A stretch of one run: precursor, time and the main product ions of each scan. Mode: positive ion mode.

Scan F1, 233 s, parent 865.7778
193.0835 86
249.1048 62
279.1220 72
295.1123 64
378.9324 51
417.2253 63
423.2055 69
435.2325 128
436.2375 91
437.1926 999
438.1961 362
439.1967 140
444.1976 51
449.2127 198
450.2191 128
451.2268 298
452.2320 109
453.1648 175
454.1645 87
473.1996 70
473.2559 77
863.3808 59

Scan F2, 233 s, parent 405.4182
97.0649 211
134.0799 227
137.1060 196
146.0476 219
163.0078 211
173.0942 196
181.0910 215
218.2343 204
233.1103 310
241.0869 239
257.1415 211
265.1255 208
279.1189 306
280.1393 239
303.1511 266
317.1351 239
347.2117 266
373.1942 223
386.1987 208
403.2065 529
403.2411 999
403.3327 231

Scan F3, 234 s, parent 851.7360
269.0997 46
277.1013 42
277.1797 40
317.1361 54
336.1467 41
349.1589 56
419.2391 48
421.2505 67
433.2189 47
435.2369 84
436.2423 67
437.1930 999
437.2465 207
438.1950 217
439.2088 70
441.2141 44
451.2186 60
451.2796 66
452.2290 60
453.1668 60
453.2383 43
501.2145 39

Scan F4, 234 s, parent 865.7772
223.0900 82
265.1056 102
279.1187 54
304.1255 84
317.1290 77
417.2201 63
433.2177 53
435.2332 110
436.2349 56
437.1951 999
438.1958 324
439.1948 68
440.1958 55
449.2115 156
450.2231 80
451.2299 201
452.2314 97
453.1680 92
453.2413 102
455.1659 59
484.2930 59
506.2388 57

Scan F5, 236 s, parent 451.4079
147.0412 240
167.0672 854
175.0358 185
179.0685 183
193.0836 251
207.0972 216
215.0668 194
219.0997 216
233.1133 325
235.0912 275
261.1084 290
273.1456 341
279.1194 533
291.1172 297
307.1493 213
317.1355 999
331.1523 559
343.1498 216
363.1396 600
415.2087 321
417.2198 323
449.2138 455

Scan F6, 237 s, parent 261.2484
105.0726 41
124.9851 40
134.9743 52
140.0470 47
155.0846 44
157.0983 47
160.9905 42
161.0554 50
161.1028 48
162.0451 55
169.0858 72
173.0557 999
174.0604 99
178.9415 57
193.0535 45
201.0615 43
211.0750 41
221.1120 43
225.0908 49
237.1112 41
259.1258 85
259.2819 41

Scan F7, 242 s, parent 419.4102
147.0793 78
178.0945 95
205.0863 108
207.0933 89
233.1147 218
247.1271 108
285.1458 126
286.1456 84
293.1344 116
294.1491 65
317.1725 66
331.1487 557
332.1522 164
333.1263 72
333.1660 102
355.2182 141
357.2401 88
371.1843 123
399.2144 167
400.2189 104
401.2342 94
417.2244 999

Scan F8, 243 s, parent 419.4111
144.0899 71
149.0927 80
178.0929 136
205.0832 93
217.1167 66
218.1349 100
219.0991 89
232.1030 75
233.1112 103
244.1428 108
247.1304 199
330.1797 66
331.1502 501
332.1548 129
333.1655 94
355.2242 139
359.1830 65
371.1815 98
399.2139 138
401.2250 88
402.2269 77
417.2248 999

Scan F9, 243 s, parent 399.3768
105.0291 270
123.1160 409
155.0812 365
171.0466 355
191.0667 280
200.1077 260
219.1133 270
231.0929 469
234.0464 280
249.1190 345
267.1247 320
309.1663 494
316.2076 275
323.1573 265
327.1602 295
341.9029 270
347.2329 270
357.1695 564
363.2440 265
379.2547 360
385.3413 265
397.2590 999

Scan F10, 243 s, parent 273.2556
91.0528 473
109.0621 580
110.9803 580
115.0566 655
123.0829 591
129.0681 494
132.0352 676
145.0988 859
147.1153 515
148.0435 698
172.9883 526
187.0095 515
193.0522 505
195.0730 580
196.0748 483
201.1816 505
204.8532 558
208.2105 558
224.1232 483
233.0641 537
256.0351 494
271.1302 999

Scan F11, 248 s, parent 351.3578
91.0547 61
119.0863 108
132.9996 69
151.0072 62
152.0482 62
165.1235 72
167.0057 62
169.1003 102
177.0872 91
177.1288 87
187.0285 65
191.1025 84
194.0519 64
201.0835 119
201.1760 61
229.1167 64
255.1730 106
273.1440 999
292.0733 61
307.0851 102
317.2069 74
333.2039 85

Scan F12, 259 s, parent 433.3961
137.0549 324
167.0658 536
193.0793 324
195.0960 307
243.0988 307
247.1261 999
248.1318 336
249.1405 328
259.1284 749
261.1466 442
263.1217 426
291.1194 340
301.1424 504
307.1094 385
315.1547 324
345.1292 340
387.1762 541
389.2605 344
401.2260 332
415.2085 340
416.2110 393
417.2253 459

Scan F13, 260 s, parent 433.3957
167.0714 527
179.0650 389
203.1078 458
207.0974 507
217.1175 369
219.0982 374
221.1108 423
245.1124 492
249.0695 423
253.1145 438
259.1304 999
260.1340 635
289.1364 537
291.1193 783
301.1416 546
318.1382 453
345.1343 655
346.1373 359
347.1433 551
387.1823 404
415.2015 413
431.2293 492

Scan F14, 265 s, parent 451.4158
135.0771 203
161.0558 207
167.0646 224
171.0599 180
179.0682 184
233.1140 260
261.1094 412
261.1400 171
262.1156 218
273.1151 226
289.1439 177
291.1187 663
305.1346 414
317.1342 300
319.1522 412
335.1416 180
363.1406 408
363.1752 241
364.1435 251
417.2232 999
418.2287 262
449.2630 237

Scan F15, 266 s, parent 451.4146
167.0687 445
179.0671 571
205.0893 284
207.1004 477
219.0979 361
233.1122 377
235.0909 380
261.1077 245
262.1125 255
265.1038 384
291.1200 532
303.1153 474
305.1454 297
307.1158 274
317.1360 613
319.1526 532
363.1400 458
399.2154 300
405.2147 242
417.2252 999
418.2247 342
449.1985 387

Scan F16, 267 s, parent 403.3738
137.0992 61
163.0029 65
179.0651 62
187.1180 61
204.1102 68
205.0828 80
205.1207 64
209.1098 70
213.0472 77
218.1101 71
227.1686 62
233.1205 67
249.0788 75
270.2130 68
275.1294 69
287.1254 63
355.1934 68
371.6984 61
386.2409 85
387.2166 122
400.2304 73
401.2302 999

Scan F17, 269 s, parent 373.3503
128.0595 509
135.1190 500
157.0997 518
169.0742 583
184.0387 500
189.1679 564
193.0851 869
217.1213 999
227.1032 934
229.1198 481
247.1301 749
249.0873 555
271.1317 481
273.1420 527
278.7746 537
280.9984 481
281.1719 518
286.1508 573
293.2044 564
325.1435 749
353.1606 472
371.1782 851

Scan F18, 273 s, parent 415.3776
107.0497 509
129.0683 481
131.0973 481
135.1147 472
155.0095 518
159.1192 518
171.1144 749
177.0477 999
223.0969 703
231.0940 490
233.1153 657
275.1656 731
303.1404 490
315.1470 823
321.1776 500
331.1406 768
335.0648 518
357.2441 620
371.1803 878
376.2286 574
395.1334 490
401.2280 925

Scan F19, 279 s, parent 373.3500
127.0752 196
145.0589 179
182.1112 179
186.0121 179
193.0849 199
230.1419 182
239.1486 192
243.0964 260
244.1052 199
245.0778 489
293.2033 179
294.9402 196
295.1624 327
295.2127 206
325.1729 199
327.1574 905
328.1545 446
329.1701 270
354.1800 179
355.1871 216
371.1771 243
371.2203 999

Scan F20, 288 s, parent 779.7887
175.0409 85
212.1539 80
212.9110 84
227.1419 121
233.1187 84
313.1822 84
317.1404 273
318.1372 119
323.1999 82
372.1824 87
373.2350 106
389.2296 112
401.2288 999
402.2293 132
403.2134 142
403.2404 119
405.2254 466
405.2697 111
419.2440 119
421.2245 122
421.2531 107
594.2635 84

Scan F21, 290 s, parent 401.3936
178.0956 270
179.0665 208
201.0747 214
217.1189 363
219.0970 612
220.1022 348
227.0974 208
229.1190 460
259.1314 504
269.1490 217
270.1615 228
313.1747 296
314.1844 999
315.1918 246
317.1354 278
327.2003 311
343.1806 237
355.1864 902
356.1902 299
383.2204 375
384.2244 328
399.2172 428

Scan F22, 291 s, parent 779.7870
178.1004 57
207.1011 59
219.1008 60
222.9454 57
229.1194 58
233.1131 57
266.9170 58
287.9800 58
374.2205 68
385.2403 87
389.1892 107
389.2618 70
391.2273 58
399.2147 104
401.2300 999
402.2350 296
403.2257 86
405.2305 79
406.2262 191
418.2249 57
497.2424 78
730.6605 61

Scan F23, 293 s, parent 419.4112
121.0208 164
135.0477 135
179.1027 148
215.1118 214
219.0945 171
220.1095 167
223.0927 179
235.0942 141
236.0996 221
273.1455 139
287.1632 389
289.1808 150
291.1243 162
303.1677 194
331.1544 395
332.1535 148
357.2405 570
358.2409 164
371.1766 474
399.2116 162
401.2230 764
417.2260 999

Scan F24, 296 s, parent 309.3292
91.0566 107
129.0726 111
142.1260 111
149.0927 999
151.0145 103
163.0766 98
166.0953 173
191.0887 125
195.0647 100
195.0959 127
207.0956 98
208.1102 94
211.0610 98
221.1121 123
235.1313 364
243.2122 111
275.1553 123
291.1957 217
292.2076 151
293.2161 211
293.2476 123
307.1532 129

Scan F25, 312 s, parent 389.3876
153.0536 280
165.0531 214
174.9412 167
193.0821 409
206.0918 390
223.0911 200
231.1326 187
233.1090 220
260.1342 346
271.1270 176
289.1411 195
301.1396 999
302.1425 209
303.1231 211
345.1656 222
347.1818 324
349.1796 187
357.2053 307
371.2193 324
376.2248 178
387.2148 417
387.2459 250

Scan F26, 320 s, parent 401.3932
139.0730 203
150.1404 140
158.0441 142
178.0949 207
179.0696 179
202.8957 147
205.0798 233
219.0983 482
227.1038 347
229.1194 212
234.1159 198
259.1337 140
299.1617 172
314.1902 165
315.1569 349
353.1737 168
356.1843 147
381.2028 203
383.2189 156
384.2253 245
387.2113 203
399.2137 999

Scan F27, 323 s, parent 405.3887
64.9169 98
109.0206 91
166.1044 93
168.0643 94
169.0150 93
180.0765 115
191.1026 91
205.0816 999
206.0862 164
211.0311 100
218.0932 93
247.1286 135
259.1312 250
299.0796 103
317.1346 176
319.1585 94
327.1784 107
331.1532 93
371.2264 122
387.2061 101
388.2235 141
403.2458 503

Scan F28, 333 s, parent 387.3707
91.0530 252
121.0604 252
143.0863 238
165.0467 378
166.9982 215
171.0859 219
205.0806 406
207.1035 219
209.0817 233
215.1064 238
259.1299 383
261.1147 420
261.1504 238
274.1237 261
294.1382 252
299.2072 252
309.2031 294
311.2210 336
331.1789 285
347.1259 238
357.1992 327
385.2350 999

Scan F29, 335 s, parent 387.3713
59.9232 271
115.8607 246
121.1032 291
131.0859 367
161.9126 266
165.0514 392
175.0070 266
205.0805 412
230.9764 261
251.1902 261
258.1186 557
261.1093 387
271.1661 251
274.1566 291
291.1614 281
307.1865 266
315.2003 276
331.1498 286
357.2027 351
369.2037 256
371.2428 301
385.2370 999

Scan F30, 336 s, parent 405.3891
165.0513 96
166.0593 143
171.0781 126
179.0674 123
199.0701 147
204.1113 106
205.0815 139
219.0961 125
220.1026 132
231.1344 105
237.1039 106
247.1348 149
274.1531 402
287.1621 460
299.1254 134
300.1324 142
306.1437 100
317.1349 931
318.1416 220
331.1608 120
371.2192 148
403.2443 999

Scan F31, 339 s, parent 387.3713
129.0537 77
133.0616 138
133.0960 81
137.0925 84
145.0638 76
159.0764 77
191.8625 76
201.1027 74
216.1902 73
220.0754 94
253.2251 81
261.1099 113
278.1110 76
283.1645 73
306.2314 81
317.1638 214
321.1808 73
325.1551 85
364.2218 85
371.1585 73
371.2180 76
385.2306 999

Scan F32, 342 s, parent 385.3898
52.9845 369
100.0149 347
107.0601 355
141.1295 355
170.0622 449
172.0975 384
181.1008 369
182.0231 384
184.9287 347
215.0308 413
217.1251 781
221.1133 369
253.0991 384
275.1225 536
277.0144 376
299.1237 847
319.2197 340
322.2131 384
341.1170 405
352.2726 369
383.1737 463
383.2215 999

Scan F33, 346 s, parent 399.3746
147.0374 176
177.0953 224
180.0752 202
191.1424 207
204.0922 197
217.1189 216
219.0983 514
223.0905 181
227.1025 385
231.1353 176
237.1066 240
245.1053 181
274.1531 678
285.1513 269
301.1419 197
303.1556 202
313.1435 295
314.1527 226
315.1566 999
325.1717 176
385.2368 238
397.2058 195

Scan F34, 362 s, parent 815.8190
179.0668 65
207.0973 52
219.0979 328
247.1294 69
273.1449 75
275.1250 60
276.1255 34
287.1567 38
301.1375 33
313.1383 29
331.1502 137
332.1529 28
385.2330 53
386.2372 34
401.2273 31
417.2229 61
419.1801 57
419.2413 999
420.1836 33
420.2428 335
421.2510 68
813.4510 29

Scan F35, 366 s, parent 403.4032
167.0642 148
179.0667 999
191.0999 224
219.0976 913
220.1015 160
229.1167 210
233.1133 229
234.1278 210
247.1301 150
259.1285 305
263.1245 162
269.1478 236
271.1647 415
274.1510 145
275.1248 307
289.1806 157
315.1559 400
316.1616 224
355.1861 184
371.2214 172
385.2350 298
401.2296 929

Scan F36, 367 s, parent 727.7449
135.0819 495
137.0945 432
149.0571 486
209.1162 441
217.1541 495
223.0583 477
225.1435 522
275.1628 423
352.1761 432
355.1060 450
361.2256 819
362.2929 423
363.2484 495
365.1434 441
373.2446 441
379.1807 432
385.2406 873
391.2444 540
419.2392 999
458.1967 450
487.1969 423
601.3566 441

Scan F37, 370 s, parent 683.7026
91.0562 731
137.1272 731
161.0905 954
177.1245 790
203.1483 760
231.1065 715
232.0543 835
242.0321 731
245.0536 745
263.1436 775
278.0456 999
344.1676 894
393.9653 879
400.1348 820
401.2262 790
407.2433 969
416.1784 715
447.3595 745
452.7062 745
570.2474 760
597.3403 731
681.3171 984

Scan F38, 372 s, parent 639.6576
161.0974 458
183.0585 641
224.1138 375
230.1173 400
264.9726 433
267.1082 408
292.1854 516
309.2072 475
322.0015 425
335.1201 400
337.1220 441
339.1638 466
363.1139 383
363.2419 999
363.2769 366
372.6591 500
375.1525 391
419.2429 416
425.7051 400
427.2296 416
553.3135 375
637.3829 616

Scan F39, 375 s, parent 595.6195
127.1124 607
155.0650 581
187.1121 607
189.0934 531
207.0571 633
215.0869 544
235.1295 999
262.1521 531
266.8901 619
273.0859 544
309.2038 973
310.2037 607
319.2220 607
320.8952 544
334.1833 619
335.0860 683
384.2367 607
438.6814 607
477.2797 544
502.7775 531
536.2772 645
559.3110 557

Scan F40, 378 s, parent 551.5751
137.1055 606
184.0435 596
187.0086 515
191.1017 535
209.0605 545
213.0440 535
239.0926 999
244.1206 495
257.1278 575
260.0428 505
291.0467 454
296.0447 464
307.1684 535
309.0090 505
333.2018 464
367.6779 474
384.1743 535
415.1983 515
419.2374 646
465.2409 828
495.8500 454
533.3275 505

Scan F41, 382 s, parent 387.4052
155.1047 67
160.1208 70
165.0609 72
178.0723 72
197.0975 90
198.0344 79
198.1997 88
207.1023 84
219.1775 73
222.0919 66
229.1184 128
232.1463 67
259.1284 70
275.1640 94
277.1364 95
287.1956 74
298.2048 67
301.0913 65
309.2022 139
337.1792 80
345.2435 65
385.2328 999

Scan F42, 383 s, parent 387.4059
107.0850 109
117.0765 135
149.0239 111
164.0820 145
203.0921 99
203.1346 99
207.1043 111
208.0563 105
214.1012 114
268.0829 103
271.1256 118
273.1402 107
275.1456 105
277.1366 343
277.1638 149
307.9272 101
317.1775 101
319.1902 122
353.2074 183
356.2130 103
385.2357 999
385.2849 198

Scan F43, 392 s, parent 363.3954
131.0845 477
141.0874 335
145.0994 264
147.0779 435
155.0863 319
161.0928 486
163.1466 335
173.0934 441
173.1283 274
189.1300 329
203.1052 474
205.0828 367
245.1162 274
273.1922 290
297.1837 812
299.2011 412
315.1970 834
317.2135 432
343.2241 374
344.2234 306
345.2411 999
361.2372 973

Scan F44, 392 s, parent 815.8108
167.0681 52
177.0887 48
207.0979 51
219.0999 137
275.1244 247
276.1246 55
287.1600 131
291.1210 99
331.1468 49
359.2215 52
385.2354 87
386.2398 71
401.2257 49
402.2308 65
415.2422 47
417.2271 72
419.1809 49
419.2387 999
420.2439 195
421.2503 165
671.3428 46
813.5017 48

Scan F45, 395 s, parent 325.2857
111.0797 500
115.0724 457
124.9898 479
135.1143 564
169.1275 595
180.0668 957
181.0722 510
213.8517 425
225.0763 446
239.1782 457
247.9760 425
249.1399 415
250.0799 436
251.2014 553
256.2410 457
262.1548 425
279.1029 457
279.2425 479
285.2834 468
286.3094 425
306.2059 468
323.2147 999

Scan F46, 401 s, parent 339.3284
128.1125 544
143.0397 582
167.0662 569
189.1286 582
195.1358 544
201.0901 999
227.1439 708
233.1846 544
235.1254 557
241.8600 506
260.2125 632
262.0324 708
263.1610 569
267.1562 936
275.1940 557
287.1485 531
296.2667 645
303.2292 557
306.2199 696
319.2250 683
337.0945 569
337.2317 620

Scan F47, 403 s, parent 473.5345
95.0880 771
119.0837 685
133.1015 585
145.1010 600
155.0380 699
179.1418 600
189.0084 585
189.1261 556
198.9627 657
206.0902 657
207.0483 642
215.1822 556
219.0944 528
237.0720 642
263.1225 585
266.1102 999
271.0605 585
277.0956 528
315.1498 542
325.1453 714
395.1721 614
435.2078 628

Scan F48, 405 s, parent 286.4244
52.0575 731
103.0712 703
135.1248 605
141.1654 760
172.9764 605
173.0392 675
177.9900 549
180.0854 633
181.0132 675
184.1429 591
203.1097 746
220.9338 577
221.9376 591
227.1377 591
229.0310 563
235.0477 619
243.1359 675
245.1481 689
266.1519 746
269.2285 802
277.1613 577
284.2937 999

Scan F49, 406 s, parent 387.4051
107.9641 438
133.1081 590
137.0907 419
141.1581 428
160.9928 476
164.0762 438
173.0650 438
195.0851 504
220.9303 504
233.1108 514
247.1330 618
288.1465 409
293.0446 476
309.1985 999
311.1869 419
316.1843 485
324.3317 466
362.8841 571
365.2190 409
385.1411 476
385.2384 895
385.2897 571

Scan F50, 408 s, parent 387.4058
164.0809 218
166.0075 214
175.1469 196
233.1025 249
234.1264 244
259.1275 222
261.1430 227
263.1291 506
264.1429 218
281.1424 310
299.1091 318
301.1627 196
305.1333 218
307.1106 244
317.1185 222
319.2307 205
331.1904 240
345.0943 218
346.1512 336
385.1787 240
385.2337 972
385.2886 999

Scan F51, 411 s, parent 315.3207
97.0638 640
123.0777 602
126.1038 615
145.1002 615
158.0994 615
161.0832 691
183.1163 627
187.1486 615
195.1123 871
195.1373 653
209.1105 691
235.1349 730
237.1622 615
237.1867 627
241.1380 615
247.1698 999
272.2950 666
273.1852 627
295.2074 679
296.1826 666
313.1764 896
313.2122 896

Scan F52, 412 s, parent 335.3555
145.1014 76
161.0902 65
177.1208 44
180.1074 40
206.1256 59
219.1320 53
223.1328 116
229.1554 59
234.1582 999
235.1316 89
235.1612 144
245.1133 43
246.1588 55
249.1460 75
261.1462 47
266.1461 83
275.1622 388
276.1682 47
317.2077 46
318.2145 84
319.2188 60
333.1992 45

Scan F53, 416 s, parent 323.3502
119.0479 23
149.0932 88
151.0696 44
152.0752 35
162.1328 37
166.0992 26
172.0657 23
180.1096 34
181.1204 28
199.1406 23
205.0983 23
220.1008 25
221.1143 999
222.1164 147
223.1144 40
233.1797 38
235.1324 52
266.1565 23
275.1885 22
282.2419 28
305.2033 72
321.2368 82

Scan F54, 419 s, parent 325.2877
135.1192 59
152.0802 65
166.0941 55
171.0637 52
179.0709 56
179.0975 105
180.1098 58
183.1358 54
186.2142 51
202.8702 61
220.1109 52
221.1142 999
222.1219 101
249.1482 56
265.1075 56
277.0932 52
278.1873 57
285.2746 71
305.2468 94
306.2293 54
323.1453 68
323.2195 203

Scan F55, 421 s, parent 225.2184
82.1018 78
91.0565 87
101.9483 91
102.0427 78
103.0543 85
107.0454 127
115.0481 80
128.0613 160
129.0659 82
132.0549 183
143.0885 80
146.0865 82
147.0794 999
148.0816 156
151.0464 104
153.9607 78
156.9952 91
179.1454 80
184.1065 116
193.1169 180
209.1361 94
215.0507 100

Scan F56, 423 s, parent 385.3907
151.0760 644
167.9435 618
220.0965 736
236.1430 618
260.1275 591
269.1945 591
279.0814 723
289.1025 631
305.2047 999
319.0880 749
320.6860 973
341.1141 986
341.9700 644
343.1706 644
362.2732 657
366.1047 684
367.2250 920
367.6751 789
369.2620 815
371.2628 644
377.7552 657
379.6992 657

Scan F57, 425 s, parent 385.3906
159.1170 876
165.0550 661
184.1232 676
211.2108 707
219.0959 937
251.1649 676
252.0618 676
252.7510 738
260.1115 907
308.1469 661
309.1956 676
309.2202 646
310.2112 630
325.2240 630
330.3325 692
339.1975 630
351.2015 922
370.7148 676
371.2284 692
377.7592 646
383.2215 999
383.2827 799

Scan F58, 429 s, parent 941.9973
95.0515 593
161.1243 593
167.1012 714
226.9555 758
240.0617 516
253.1093 538
261.1403 779
415.1721 725
417.2872 571
497.3288 538
659.3534 999
660.3879 527
705.2690 505
710.9136 560
774.1779 549
779.5632 670
781.9986 582
805.3409 527
829.1812 527
891.1555 505
921.5419 626
939.6034 736

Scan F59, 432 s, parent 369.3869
115.0746 468
129.0444 569
135.0741 594
146.1479 607
165.9724 607
173.0761 519
177.0384 556
221.1027 569
232.1557 556
235.0968 531
243.0313 481
280.0712 556
324.1824 519
328.2121 594
346.1947 594
347.0245 481
353.1678 645
354.3354 999
359.0858 607
365.1405 556
367.2351 607
369.3848 531

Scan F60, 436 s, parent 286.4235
113.1276 261
131.0800 221
145.1009 285
174.1091 250
181.1072 366
184.0729 325
207.1369 267
209.0717 279
223.1907 244
228.1348 360
229.1909 255
233.1178 215
240.0655 221
241.1613 331
267.1498 221
268.2969 697
269.2942 226
269.3170 215
278.2195 232
284.0616 250
284.2921 430
284.3264 999

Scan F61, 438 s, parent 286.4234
49.9516 185
117.0706 320
142.0775 162
161.0945 225
195.1137 203
197.1313 203
211.0242 185
213.1599 189
219.0659 167
221.1281 176
223.1491 167
231.0141 171
237.0138 171
241.1521 171
254.9337 225
270.1668 171
271.2276 261
275.0985 171
278.9170 198
281.0913 189
284.2980 374
284.3271 999

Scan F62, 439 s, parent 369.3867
141.0714 275
205.0888 243
209.0863 234
211.2122 229
214.9214 225
220.1651 243
220.8723 261
223.0958 197
223.1731 298
239.0956 284
257.1517 252
263.1581 229
265.1860 215
270.2619 206
291.0771 225
291.1858 321
293.2062 206
305.2462 202
332.2580 266
367.1361 202
367.2230 999
367.3917 220

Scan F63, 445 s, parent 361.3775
46.9138 96
123.0426 90
143.0904 87
189.1378 94
223.1353 179
232.1425 999
233.1456 220
234.1582 312
235.1289 205
243.1317 113
249.1444 127
251.1586 99
273.1503 167
273.1864 94
275.1642 149
276.1602 128
315.1927 509
316.1978 166
343.2275 84
344.2368 99
345.2402 160
359.2221 88

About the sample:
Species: Cyanobacteria
MS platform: maXis
Preparation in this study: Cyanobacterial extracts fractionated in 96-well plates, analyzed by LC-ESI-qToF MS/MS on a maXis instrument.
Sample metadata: method: LC-ESI-qToF MS/MS, maXis
Study: Cyanobacteria
